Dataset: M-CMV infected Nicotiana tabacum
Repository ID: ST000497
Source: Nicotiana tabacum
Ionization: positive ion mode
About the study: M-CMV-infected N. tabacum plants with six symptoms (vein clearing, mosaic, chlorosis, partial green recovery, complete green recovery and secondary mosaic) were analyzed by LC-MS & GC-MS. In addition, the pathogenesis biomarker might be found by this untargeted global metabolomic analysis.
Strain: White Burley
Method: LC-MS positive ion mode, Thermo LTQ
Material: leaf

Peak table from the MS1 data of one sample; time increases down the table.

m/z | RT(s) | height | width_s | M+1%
232.1 | 88 | 1.3e4 | 6 | -
322.2 | 88 | 3.1e4 | 2 | -
298.2 | 88 | 2.3e4 | 3 | -
318.9 | 88 | 1.9e4 | 2 | -
293.4 | 88 | 2.1e4 | 3 | -
276.2 | 88 | 1.3e4 | 4 | -
263.1 | 89 | 7.1e4 | 2 | 18
149.0 | 89 | 6.9e4 | 3 | -
171.1 | 89 | 3.4e4 | 7 | -
214.2 | 89 | 3.4e4 | 3 | -
215.1 | 89 | 2.7e4 | 3 | -
294.1 | 89 | 2.3e4 | 2 | -
295.1 | 89 | 1.9e4 | 7 | -
154.2 | 89 | 1.8e4 | 3 | -
270.1 | 89 | 1.7e4 | 2 | -
254.1 | 89 | 1.7e4 | 4 | -
384.2 | 89 | 1.5e4 | 3 | 27
259.2 | 89 | 2.6e4 | 2 | -
233.2 | 89 | 1.4e4 | 6 | -
435.3 | 89 | 1.3e4 | 2 | -
200.1 | 90 | 2.2e4 | 10 | -
212.1 | 90 | 2.2e4 | 3 | -
475.5 | 90 | 1.7e4 | 2 | -
273.2 | 90 | 1.4e4 | 6 | -
173.1 | 90 | 1.4e4 | 10 | -
284.2 | 90 | 3.5e4 | 2 | -
314.2 | 90 | 2.4e4 | 2 | -
328.1 | 90 | 2.2e4 | 2 | 31
82.2 | 91 | 2.3e4 | 3 | -
219.1 | 91 | 1.8e4 | 5 | -
297.0 | 91 | 3.7e4 | 2 | -
422.3 | 91 | 2.1e4 | 2 | -
283.1 | 91 | 2.1e4 | 2 | -
411.8 | 91 | 2.1e4 | 3 | -
421.2 | 91 | 1.6e4 | 3 | -
369.1 | 91 | 1.5e4 | 2 | -
86.0 | 91 | 1.4e4 | 7 | -
321.1 | 91 | 1.4e4 | 3 | -
356.3 | 91 | 1.4e4 | 2 | -
479.1 | 92 | 2.9e4 | 3 | 44
89.1 | 92 | 2.7e4 | 2 | -
387.3 | 92 | 2.6e4 | 2 | -
367.1 | 92 | 1.6e4 | 2 | -
370.4 | 92 | 1.5e4 | 2 | -
366.4 | 92 | 1.4e4 | 2 | -
265.3 | 92 | 3.4e4 | 3 | -
433.7 | 92 | 3.1e4 | 2 | -
387.4 | 92 | 2.0e4 | 4 | -
322.1 | 92 | 2.0e4 | 2 | -
337.2 | 92 | 2.0e4 | 1 | -
368.1 | 92 | 1.6e4 | 2 | -
315.1 | 92 | 1.4e4 | 4 | -
154.1 | 93 | 2.3e4 | 3 | -
263.1 | 93 | 1.5e4 | 2 | -
409.8 | 93 | 1.5e4 | 3 | -
229.2 | 93 | 4.2e4 | 2 | -
306.2 | 93 | 1.8e4 | 2 | -
230.2 | 93 | 1.6e4 | 1 | -
246.0 | 94 | 4.0e4 | 6 | -
295.3 | 94 | 3.7e4 | 3 | -
300.2 | 94 | 3.1e4 | 4 | -
224.1 | 94 | 2.9e4 | 3 | -
314.2 | 94 | 2.8e4 | 2 | -
192.1 | 94 | 1.8e4 | 9 | -
681.2 | 94 | 1.5e4 | 2 | 20
375.3 | 94 | 5.1e4 | 2 | 25
302.2 | 94 | 2.5e4 | 2 | -
446.1 | 94 | 1.8e4 | 2 | 35
251.1 | 94 | 1.3e4 | 3 | -
375.2 | 95 | 5.2e4 | 4 | 24
252.0 | 95 | 2.0e4 | 2 | -
404.3 | 95 | 1.9e4 | 3 | 21
325.1 | 95 | 1.8e4 | 6 | -
277.2 | 95 | 1.4e4 | 4 | -
232.1 | 95 | 1.3e4 | 7 | -
317.3 | 95 | 1.3e4 | 2 | -
294.1 | 95 | 3.7e4 | 2 | -
319.3 | 95 | 2.1e4 | 2 | -
259.1 | 95 | 1.7e4 | 2 | -
261.2 | 95 | 1.4e4 | 3 | -
152.1 | 96 | 4.3e4 | 5 | -
295.6 | 96 | 3.1e4 | 8 | -
186.1 | 96 | 3.2e4 | 9 | -
146.1 | 96 | 2.5e4 | 6 | -
129.1 | 96 | 1.8e4 | 9 | -
323.7 | 96 | 1.7e4 | 5 | -
257.2 | 96 | 1.7e4 | 4 | -
239.2 | 96 | 1.5e4 | 5 | -
122.1 | 97 | 3.3e4 | 2 | -
189.1 | 97 | 2.0e4 | 4 | -
242.1 | 97 | 1.7e4 | 4 | -
204.1 | 97 | 3.8e4 | 10 | -
328.1 | 97 | 2.6e4 | 3 | 35
209.2 | 97 | 2.5e4 | 8 | -
333.2 | 97 | 1.7e4 | 3 | -
247.0 | 97 | 1.4e4 | 9 | -
225.1 | 97 | 1.3e4 | 9 | -
240.2 | 98 | 4.0e4 | 2 | -
245.6 | 98 | 3.4e4 | 4 | -
85.0 | 98 | 2.9e4 | 9 | -
